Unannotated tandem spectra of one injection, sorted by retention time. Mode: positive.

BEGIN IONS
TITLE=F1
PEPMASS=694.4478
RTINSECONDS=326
694.448 100
691.970 10
691.497 9
692.478 9
133.083 2
177.111 1
683.459 1
221.137 1
89.055 1
683.959 1
166.091 1
232.128 1
210.116 1
144.076 1
188.102 1
661.933 1
END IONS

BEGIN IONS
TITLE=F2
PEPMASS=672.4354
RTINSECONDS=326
672.435 100
669.957 7
670.459 5
133.084 3
89.055 2
177.112 2
661.442 1
669.525 1
188.102 1
670.522 1
661.950 1
166.089 1
221.137 1
662.442 1
144.076 1
199.127 1
670.359 1
END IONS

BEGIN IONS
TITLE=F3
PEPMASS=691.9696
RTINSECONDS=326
691.967 100
683.955 29
89.055 29
232.127 27
661.443 22
689.456 20
133.087 19
144.076 17
188.103 15
661.943 14
166.090 13
221.143 13
690.401 12
177.112 11
683.460 11
210.115 10
690.002 10
357.336 8
283.179 8
377.222 8
97.098 7
265.170 7
END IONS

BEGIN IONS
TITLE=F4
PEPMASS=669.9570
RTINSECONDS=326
669.957 100
177.111 31
133.083 30
661.449 20
89.055 14
661.948 13
166.086 12
667.479 11
232.128 11
144.073 9
199.122 8
221.138 7
210.116 6
87.040 6
507.425 6
188.103 6
254.143 5
333.190 5
287.151 5
377.217 4
662.939 4
667.977 4
END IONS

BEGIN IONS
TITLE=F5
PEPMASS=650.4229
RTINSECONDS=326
650.422 100
647.943 7
647.469 6
648.445 6
639.430 2
133.083 2
337.104 2
89.056 1
177.113 1
221.140 1
639.929 1
166.087 1
188.103 1
640.431 1
210.117 1
199.126 1
313.309 1
243.154 1
144.077 1
END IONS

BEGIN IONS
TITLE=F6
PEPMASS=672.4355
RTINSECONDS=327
672.436 100
669.955 8
670.458 6
133.083 2
669.524 2
188.104 2
670.519 2
89.057 1
639.927 1
177.110 1
661.946 1
210.115 1
661.450 1
670.366 1
199.125 1
166.090 1
265.168 1
254.141 1
END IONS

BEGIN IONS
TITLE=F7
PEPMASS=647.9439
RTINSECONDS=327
647.942 100
133.083 35
89.055 31
639.933 23
177.110 15
254.142 13
639.432 13
144.075 12
210.117 12
640.433 11
337.102 11
188.103 9
366.274 8
333.188 8
232.132 8
221.140 7
155.094 7
645.461 7
166.088 6
298.170 6
322.237 6
113.133 5
END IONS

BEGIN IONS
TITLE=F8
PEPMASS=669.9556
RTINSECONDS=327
669.956 100
133.081 29
661.444 28
628.406 14
254.141 14
210.113 12
339.228 11
667.481 11
177.112 11
232.129 11
89.056 10
639.926 10
188.103 9
661.950 8
344.255 8
640.432 7
658.976 7
313.317 7
343.318 6
629.909 6
225.257 6
507.445 6
END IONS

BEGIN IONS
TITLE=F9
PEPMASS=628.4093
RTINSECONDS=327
628.409 100
625.932 5
626.433 4
133.084 2
617.416 2
89.055 1
617.918 1
177.111 1
221.138 1
166.089 1
188.104 1
210.115 1
144.073 1
618.420 1
199.124 1
END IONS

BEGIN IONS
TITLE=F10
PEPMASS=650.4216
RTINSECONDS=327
650.422 100
647.472 17
648.465 8
647.948 5
337.105 5
133.084 2
647.340 2
338.107 1
617.924 1
639.441 1
85.097 1
648.348 1
276.153 1
210.115 1
344.255 1
89.054 1
188.107 1
639.943 1
617.416 1
87.039 1
177.112 1
265.164 1
END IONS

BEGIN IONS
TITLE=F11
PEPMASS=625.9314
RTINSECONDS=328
623.032 100
622.029 50
625.928 25
624.034 18
133.083 11
617.417 8
617.917 6
144.075 6
89.056 6
166.089 5
177.112 5
541.009 5
232.130 4
188.103 4
117.086 4
254.144 3
377.213 3
210.115 2
221.137 2
97.097 2
END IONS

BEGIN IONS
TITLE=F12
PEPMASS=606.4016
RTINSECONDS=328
606.396 100
603.444 16
603.315 7
604.446 7
604.319 3
133.082 2
603.914 2
177.109 2
89.055 2
595.904 1
595.404 1
199.124 1
155.099 1
254.142 1
221.140 1
166.089 1
124.079 1
END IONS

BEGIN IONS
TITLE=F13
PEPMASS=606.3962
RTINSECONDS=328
606.396 100
603.445 8
603.315 4
604.437 4
603.919 3
604.318 2
177.111 2
595.403 1
133.083 1
89.055 1
166.088 1
595.908 1
188.103 1
END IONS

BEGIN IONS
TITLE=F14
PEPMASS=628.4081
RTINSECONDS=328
628.409 100
625.925 4
626.437 2
177.110 2
545.403 2
617.927 2
617.412 1
133.084 1
595.401 1
188.101 1
89.054 1
210.114 1
83.079 1
344.262 1
115.073 1
254.150 1
221.134 1
232.130 1
117.086 1
320.183 1
END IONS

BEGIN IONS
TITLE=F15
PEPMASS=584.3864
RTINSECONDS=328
584.382 100
501.378 7
133.083 4
502.382 3
177.111 2
89.056 2
581.907 2
582.410 2
155.098 1
144.076 1
243.153 1
221.137 1
503.387 1
573.892 1
313.310 1
124.080 1
199.126 1
210.114 1
298.172 1
573.392 1
188.103 1
END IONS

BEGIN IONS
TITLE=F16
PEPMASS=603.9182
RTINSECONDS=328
603.916 100
188.101 39
595.402 35
595.907 30
133.083 25
89.056 23
177.110 22
115.075 21
166.086 20
144.073 20
313.312 16
232.130 14
210.119 13
483.283 12
377.210 11
601.422 10
596.407 10
155.098 9
141.163 9
87.039 8
366.272 8
602.375 7
END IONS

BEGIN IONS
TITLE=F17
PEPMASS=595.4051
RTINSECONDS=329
133.082 100
166.092 78
592.366 78
89.056 63
210.114 60
592.870 52
177.112 41
593.364 40
254.141 37
322.238 34
276.154 31
595.403 29
144.076 28
232.133 25
483.773 22
333.218 21
483.282 20
188.105 19
313.314 18
85.096 17
344.256 17
377.217 15
END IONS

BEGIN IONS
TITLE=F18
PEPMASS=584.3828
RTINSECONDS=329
584.383 100
501.377 6
582.405 3
581.903 2
502.379 2
177.111 1
133.084 1
573.393 1
89.055 1
188.102 1
199.124 1
573.895 1
461.263 1
210.116 1
166.089 1
155.096 1
221.135 1
END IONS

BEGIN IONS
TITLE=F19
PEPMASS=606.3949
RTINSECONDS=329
606.395 100
603.314 43
604.318 13
603.443 6
604.443 3
603.918 3
210.115 1
133.084 1
595.913 1
595.401 1
188.103 1
309.275 1
END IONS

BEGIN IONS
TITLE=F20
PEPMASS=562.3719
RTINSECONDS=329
562.369 100
559.419 12
560.419 5
177.112 4
133.084 3
89.056 2
207.136 2
221.139 1
551.882 1
166.086 1
559.887 1
298.147 1
199.123 1
144.075 1
87.040 1
551.375 1
188.099 1
210.121 1
439.250 1
479.399 1
155.098 1
559.291 1
END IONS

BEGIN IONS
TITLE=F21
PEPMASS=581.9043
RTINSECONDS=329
501.377 100
502.377 44
573.390 22
581.905 21
133.083 19
89.056 16
166.090 10
177.110 10
573.895 9
503.388 9
276.155 8
461.261 7
461.766 6
579.393 6
221.140 6
210.117 5
232.130 5
188.105 5
117.085 5
141.160 4
144.075 4
344.248 4
END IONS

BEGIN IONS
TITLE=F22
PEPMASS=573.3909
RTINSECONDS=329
89.055 100
570.352 92
133.082 84
232.130 72
166.090 53
570.407 52
571.410 47
210.118 41
570.853 38
573.385 36
188.102 36
254.143 34
377.212 34
177.112 32
344.256 32
461.275 31
496.427 31
144.073 30
337.108 29
134.084 28
333.188 25
287.144 25
END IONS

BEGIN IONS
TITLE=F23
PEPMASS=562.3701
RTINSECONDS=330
562.369 100
551.884 2
559.414 2
133.084 2
560.399 2
89.056 2
559.894 2
207.135 1
177.111 1
551.381 1
188.102 1
267.155 1
439.250 1
479.395 1
166.087 1
144.074 1
265.251 1
552.382 1
298.139 1
END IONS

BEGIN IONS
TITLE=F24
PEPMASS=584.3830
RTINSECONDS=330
584.382 100
501.375 25
502.382 8
582.403 3
503.381 3
581.908 2
89.056 2
133.082 2
144.074 2
254.145 2
177.112 1
573.894 1
573.388 1
188.101 1
210.116 1
557.982 1
232.128 1
117.090 1
501.444 1
283.183 1
558.018 1
300.188 1
END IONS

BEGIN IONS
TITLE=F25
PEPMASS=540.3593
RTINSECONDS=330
540.356 100
133.083 4
89.055 3
177.111 2
538.379 1
155.096 1
221.137 1
529.367 1
529.867 1
166.086 1
243.152 1
417.244 1
85.098 1
537.863 1
232.128 1
537.388 1
144.074 1
124.080 1
300.225 1
178.116 1
END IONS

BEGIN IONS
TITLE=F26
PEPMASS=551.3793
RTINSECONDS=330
133.084 100
549.372 100
89.055 87
166.089 71
551.373 53
177.113 52
439.253 40
85.096 36
310.285 34
548.347 33
188.102 31
309.279 30
549.843 26
548.843 26
144.074 23
496.255 22
87.040 22
254.142 18
210.114 17
519.873 17
117.087 16
83.079 16
END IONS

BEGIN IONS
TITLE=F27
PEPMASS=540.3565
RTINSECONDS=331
540.356 100
133.083 2
529.364 2
537.873 2
529.867 2
89.055 1
177.110 1
538.376 1
417.246 1
188.101 1
210.117 1
254.142 1
155.099 1
END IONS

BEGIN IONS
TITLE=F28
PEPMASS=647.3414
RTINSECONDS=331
647.342 100
527.394 2
337.103 2
645.461 1
528.394 1
644.483 1
108.079 1
567.389 1
END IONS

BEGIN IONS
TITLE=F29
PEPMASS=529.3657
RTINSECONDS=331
526.380 100
89.056 53
527.385 52
133.082 38
251.059 27
188.104 25
210.116 25
144.074 20
232.130 16
227.128 13
177.111 12
333.186 10
325.127 9
417.242 9
166.087 9
509.391 9
245.140 9
527.324 8
267.195 8
421.249 6
124.081 6
526.298 6
END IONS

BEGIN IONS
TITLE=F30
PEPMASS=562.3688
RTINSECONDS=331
562.368 100
207.132 8
251.123 5
133.085 4
298.135 4
560.397 4
207.098 3
551.401 3
89.054 3
267.159 3
559.368 3
322.241 2
265.249 2
283.175 2
299.306 2
483.374 2
266.156 2
85.095 2
255.131 2
161.125 2
254.142 2
309.273 2
END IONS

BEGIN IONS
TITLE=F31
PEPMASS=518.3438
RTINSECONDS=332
518.344 100
133.083 2
89.054 1
516.357 1
395.228 1
507.352 1
507.858 1
144.077 1
177.112 1
188.104 1
166.088 1
210.120 1
END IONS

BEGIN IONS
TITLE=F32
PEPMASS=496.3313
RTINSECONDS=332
496.330 100
133.083 4
89.056 3
177.112 3
155.096 1
373.216 1
124.076 1
188.101 1
166.086 1
199.126 1
493.341 1
210.115 1
210.131 1
85.097 1
494.349 1
493.816 1
421.239 1
493.850 1
322.229 1
END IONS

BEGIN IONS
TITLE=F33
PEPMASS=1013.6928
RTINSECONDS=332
1013.693 100
1009.703 3
1010.708 2
1011.737 1
1011.707 1
505.365 1
1011.627 1
END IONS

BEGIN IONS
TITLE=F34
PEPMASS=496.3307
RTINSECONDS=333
496.330 100
89.055 3
133.084 3
232.130 2
177.110 1
485.336 1
188.101 1
155.096 1
276.161 1
494.361 1
485.843 1
144.078 1
221.136 1
END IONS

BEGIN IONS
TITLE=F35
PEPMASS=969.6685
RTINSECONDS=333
969.668 100
965.713 3
966.719 1
133.082 1
965.654 1
948.709 1
END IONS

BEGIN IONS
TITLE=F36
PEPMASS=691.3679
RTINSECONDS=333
691.367 100
571.422 4
688.510 1
689.418 1
689.458 1
689.520 1
221.134 1
687.499 1
572.429 1
END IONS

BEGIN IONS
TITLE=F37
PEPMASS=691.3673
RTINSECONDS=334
691.367 100
571.417 4
572.430 2
611.473 2
688.484 1
687.515 1
689.498 1
452.302 1
103.071 1
612.480 1
687.459 1
689.443 1
314.257 1
251.047 1
391.253 1
END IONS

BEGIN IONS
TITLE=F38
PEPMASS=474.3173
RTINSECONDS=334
474.317 100
363.172 19
419.233 12
307.110 9
364.180 7
420.246 6
455.374 5
251.049 4
313.279 3
89.057 3
471.331 2
177.113 2
217.141 2
364.150 2
308.115 2
133.084 2
307.066 2
471.370 2
472.368 2
253.055 1
365.173 1
314.271 1
END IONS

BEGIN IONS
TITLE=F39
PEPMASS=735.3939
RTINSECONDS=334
735.393 100
733.503 5
732.538 3
733.543 2
635.466 2
133.084 2
615.451 2
731.509 2
261.104 1
655.508 1
571.434 1
616.435 1
421.253 1
636.466 1
634.464 1
224.003 1
419.331 1
439.205 1
177.123 1
617.270 1
453.118 1
186.120 1
END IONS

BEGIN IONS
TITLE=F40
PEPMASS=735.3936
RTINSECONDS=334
735.393 100
615.441 3
733.521 3
634.460 2
656.497 1
616.451 1
731.523 1
261.110 1
733.469 1
265.107 1
732.493 1
495.258 1
160.103 1
163.073 1
221.134 1
101.054 1
402.202 1
409.366 1
642.190 1
257.280 1
127.163 1
257.240 1
END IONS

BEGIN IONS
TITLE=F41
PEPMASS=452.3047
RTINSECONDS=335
452.305 100
449.332 16
450.322 9
287.177 5
137.096 4
175.092 4
275.202 4
316.190 4
435.330 4
303.276 4
166.076 3
233.142 3
341.231 3
297.221 3
126.089 3
185.143 3
339.293 3
385.195 3
433.369 3
205.086 3
272.249 3
273.260 3
END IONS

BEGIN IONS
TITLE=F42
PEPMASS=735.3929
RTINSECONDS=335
735.394 100
615.444 3
731.528 3
733.508 2
655.502 2
732.541 2
177.109 2
634.453 1
732.470 1
261.106 1
616.452 1
656.522 1
641.944 1
617.453 1
731.796 1
239.087 1
287.145 1
232.220 1
397.250 1
716.060 1
510.359 1
733.852 1
END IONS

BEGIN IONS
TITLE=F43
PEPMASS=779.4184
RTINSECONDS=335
779.419 100
777.552 5
337.106 4
776.549 3
775.523 2
776.509 2
678.482 2
659.483 2
338.110 2
679.474 1
467.345 1
597.537 1
596.535 1
616.453 1
660.447 1
316.084 1
699.499 1
296.254 1
393.305 1
699.551 1
133.084 1
170.144 1
END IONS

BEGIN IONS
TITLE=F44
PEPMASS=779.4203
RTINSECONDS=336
779.419 100
777.548 4
337.101 3
659.474 3
775.505 3
776.505 2
678.486 1
776.561 1
699.514 1
245.176 1
241.253 1
693.442 1
305.870 1
286.859 1
201.112 1
596.520 1
777.117 1
591.243 1
205.134 1
219.139 1
678.375 1
717.280 1
END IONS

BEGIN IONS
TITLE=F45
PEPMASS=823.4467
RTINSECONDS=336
823.447 100
821.591 6
819.566 5
703.498 4
820.538 4
309.183 2
821.531 2
820.588 2
723.516 2
365.138 2
506.352 2
519.284 2
745.453 2
704.495 2
479.369 1
722.505 1
251.212 1
808.440 1
153.096 1
617.312 1
692.233 1
820.457 1
END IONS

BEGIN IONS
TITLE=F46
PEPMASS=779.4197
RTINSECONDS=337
779.419 100
775.494 5
777.567 5
659.469 4
133.079 3
777.511 3
776.516 3
660.472 3
184.070 2
678.478 2
777.194 2
775.985 2
115.079 2
295.123 2
776.630 2
337.139 2
433.236 2
337.109 2
207.139 1
762.191 1
171.113 1
195.144 1
END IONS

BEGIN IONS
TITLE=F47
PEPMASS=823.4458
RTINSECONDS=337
823.443 100
703.492 6
723.515 5
821.597 5
820.582 5
722.508 4
819.580 4
821.505 4
820.549 4
171.107 3
819.532 3
481.369 3
743.538 3
239.247 3
365.137 3
321.237 2
756.565 2
183.141 2
137.103 2
149.090 2
661.014 2
239.157 2
END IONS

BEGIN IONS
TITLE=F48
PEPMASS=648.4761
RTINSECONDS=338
337.105 100
117.087 32
233.176 17
166.127 16
175.130 16
338.108 14
204.157 13
115.074 11
89.054 10
646.454 10
291.218 9
645.462 9
133.082 8
195.149 8
137.102 8
159.133 7
99.078 7
365.130 7
278.991 7
207.131 7
465.190 7
173.080 7
END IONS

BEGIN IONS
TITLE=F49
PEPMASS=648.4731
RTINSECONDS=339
175.131 100
337.103 96
108.084 58
117.086 48
166.128 47
137.102 46
204.156 46
233.176 45
338.109 27
645.453 26
87.041 23
646.477 19
176.132 18
251.183 18
646.402 18
157.118 17
115.069 17
144.074 16
291.714 16
99.080 15
133.084 15
291.215 14
END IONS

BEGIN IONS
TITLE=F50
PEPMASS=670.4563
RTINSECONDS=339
670.456 100
339.232 10
507.420 9
667.461 8
340.226 6
221.132 5
668.500 4
667.397 4
157.101 4
508.428 3
166.086 3
175.134 3
283.256 3
133.082 3
331.207 3
201.165 3
369.822 3
589.494 3
158.105 3
415.228 3
644.591 2
581.149 2
END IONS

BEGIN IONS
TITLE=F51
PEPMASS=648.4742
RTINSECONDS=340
337.106 100
117.087 75
175.131 72
233.175 52
204.147 40
87.040 28
166.126 26
137.104 25
108.082 24
157.122 24
338.108 16
425.315 15
645.452 14
99.076 14
101.093 13
159.132 13
195.147 13
231.161 10
262.195 10
234.174 10
221.136 9
115.073 9
END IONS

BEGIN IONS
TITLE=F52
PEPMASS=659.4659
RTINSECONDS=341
186.122 100
215.144 95
117.088 93
157.103 80
244.166 66
389.247 40
447.297 40
175.135 33
81.026 32
505.330 32
657.488 31
563.374 26
302.206 25
273.190 20
313.199 19
656.408 19
137.110 18
331.218 17
656.472 17
185.112 16
101.093 15
506.345 15
END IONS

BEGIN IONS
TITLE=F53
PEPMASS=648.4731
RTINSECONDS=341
337.105 100
108.082 84
175.131 72
233.173 51
117.087 47
137.103 41
166.127 37
204.151 34
338.108 28
262.195 26
291.218 19
157.118 18
195.147 18
99.078 17
645.435 16
645.479 14
115.069 13
309.234 12
215.161 11
87.039 10
100.078 9
159.137 9
END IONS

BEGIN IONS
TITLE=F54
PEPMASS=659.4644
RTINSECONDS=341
186.122 100
117.089 54
215.140 49
244.166 46
447.296 45
657.490 43
175.131 41
621.422 37
115.073 35
273.185 32
389.253 30
185.117 24
235.165 22
214.136 22
331.210 19
99.077 18
233.178 18
505.333 18
563.397 18
291.219 18
495.339 16
656.421 16
END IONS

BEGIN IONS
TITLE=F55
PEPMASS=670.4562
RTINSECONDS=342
670.455 100
667.454 8
667.794 6
668.502 5
668.124 4
273.187 4
117.089 3
667.987 3
507.414 3
339.235 3
175.133 3
214.145 3
365.137 3
244.164 2
357.072 2
186.123 2
644.590 2
99.078 2
325.194 2
506.348 2
583.408 2
389.258 2
END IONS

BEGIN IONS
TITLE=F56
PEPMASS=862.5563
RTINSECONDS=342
862.556 100
860.576 11
860.074 9
859.549 2
133.084 2
265.167 2
89.056 1
385.366 1
166.093 1
851.586 1
859.658 1
210.114 1
177.114 1
858.588 1
233.182 1
860.679 1
243.154 1
706.642 1
858.627 1
463.245 1
341.331 1
547.393 1
END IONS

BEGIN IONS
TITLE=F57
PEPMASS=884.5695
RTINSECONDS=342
884.569 100
882.082 10
880.603 8
882.598 7
881.639 6
177.110 4
841.045 4
882.206 4
548.809 3
840.554 3
841.525 3
881.467 3
881.549 3
881.504 3
882.703 3
419.193 3
565.320 3
519.273 3
276.121 2
583.407 2
851.572 2
461.764 2
END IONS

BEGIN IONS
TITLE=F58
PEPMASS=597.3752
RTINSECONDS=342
597.374 100
595.833 5
595.373 5
595.412 5
508.414 5
507.409 4
133.080 4
187.139 4
594.419 3
89.056 3
297.318 3
333.165 3
358.268 3
311.317 3
594.661 3
85.096 3
200.118 3
498.956 3
583.445 3
123.030 3
200.813 3
199.131 3
END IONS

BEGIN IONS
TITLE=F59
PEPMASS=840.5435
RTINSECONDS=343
840.541 100
838.568 9
838.057 7
836.581 3
133.081 2
837.594 2
837.547 1
89.056 1
188.102 1
177.114 1
166.091 1
838.967 1
266.168 1
829.540 1
837.666 1
232.126 1
341.342 1
530.335 1
243.149 1
END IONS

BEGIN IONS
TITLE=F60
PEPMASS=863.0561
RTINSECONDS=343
863.055 100
860.073 11
860.580 9
861.083 8
861.421 7
830.056 4
861.537 3
232.130 3
188.103 3
859.617 3
177.111 3
859.570 3
166.090 3
89.054 3
336.259 2
309.283 2
860.510 2
133.089 2
395.756 2
830.542 2
568.376 2
240.105 1
END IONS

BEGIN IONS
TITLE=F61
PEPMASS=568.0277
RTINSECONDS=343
568.025 100
133.084 4
166.085 2
177.116 2
393.211 2
282.280 2
566.372 2
89.054 2
188.099 2
221.117 2
560.318 2
564.606 2
113.134 1
209.039 1
566.438 1
545.376 1
124.077 1
545.713 1
350.277 1
167.143 1
314.168 1
363.915 1
END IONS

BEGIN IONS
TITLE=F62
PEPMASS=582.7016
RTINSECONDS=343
582.702 100
210.114 10
166.086 6
337.103 6
568.027 6
580.458 6
581.049 6
133.086 5
333.191 5
254.146 5
564.439 5
564.621 5
232.136 4
580.425 4
259.238 4
443.480 4
579.434 4
144.074 4
246.241 4
421.343 4
558.027 4
284.200 3
END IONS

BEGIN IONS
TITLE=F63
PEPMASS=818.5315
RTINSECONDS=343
818.528 100
816.048 6
816.555 6
89.055 2
807.544 1
133.080 1
166.126 1
166.087 1
814.567 1
815.533 1
265.168 1
124.078 1
505.356 1
199.126 1
815.590 1
134.082 1
397.244 1
161.117 1
377.216 1
337.098 1
221.133 1
117.088 1
END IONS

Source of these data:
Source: Homo sapiens
Instrument: maXis
This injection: clinical group: healthy; material: skin
Title: DrugMetabolism
